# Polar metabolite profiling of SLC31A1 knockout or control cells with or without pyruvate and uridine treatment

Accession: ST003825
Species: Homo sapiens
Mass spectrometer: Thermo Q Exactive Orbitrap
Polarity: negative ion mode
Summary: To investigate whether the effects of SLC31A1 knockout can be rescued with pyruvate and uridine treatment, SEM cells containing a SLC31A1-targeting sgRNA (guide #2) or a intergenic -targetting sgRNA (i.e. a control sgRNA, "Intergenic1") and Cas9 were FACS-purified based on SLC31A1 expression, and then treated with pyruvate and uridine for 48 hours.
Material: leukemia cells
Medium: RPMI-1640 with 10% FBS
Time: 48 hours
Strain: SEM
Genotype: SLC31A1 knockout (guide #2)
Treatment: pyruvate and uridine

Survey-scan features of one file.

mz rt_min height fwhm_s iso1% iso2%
515.089 8.11 2.0e5 10 - -
379.033 8.11 2.0e5 7 - -
262.057 8.11 1.9e5 9 - -
260.993 8.11 1.6e5 4 - -
586.993 8.11 1.5e5 6 - -
222.991 8.11 1.4e5 4 - -
381.031 8.11 1.4e5 6 - -
332.030 8.11 1.4e5 6 - -
533.973 8.11 1.3e5 4 - -
371.047 8.12 2.7e5 9 - -
228.000 8.12 1.5e5 9 - -
344.030 8.12 7.6e4 9 - -
339.046 8.12 7.4e4 7 - -
140.983 8.13 7.5e5 12 - -
336.058 8.13 5.9e5 10 - -
183.007 8.13 5.7e5 19 - -
202.973 8.13 3.9e5 6 - -
124.988 8.13 3.6e5 13 - -
323.080 8.13 2.4e5 7 5 17
379.070 8.13 2.3e5 7 - -
302.052 8.13 1.9e5 4 - -
299.022 8.13 1.9e5 7 - -
229.959 8.13 1.8e5 4 - -
467.084 8.13 1.4e5 6 - -
401.057 8.13 1.2e5 7 - -
145.025 8.15 1.2e6 10 - -
160.025 8.15 1.1e6 16 - -
365.054 8.15 1.1e6 9 13 -
362.041 8.15 1.0e6 7 - -
338.045 8.15 7.3e5 10 - -
317.033 8.15 5.5e5 13 - -
345.028 8.15 5.1e5 7 - -
364.058 8.15 3.2e5 9 - -
233.030 8.15 2.2e5 6 - -
117.008 8.15 2.2e5 6 - -
73.029 8.15 2.0e5 15 - -
395.064 8.15 1.9e5 10 - -
365.073 8.15 1.9e5 4 - -
318.064 8.15 1.6e5 4 - -
247.994 8.15 1.6e5 4 - -
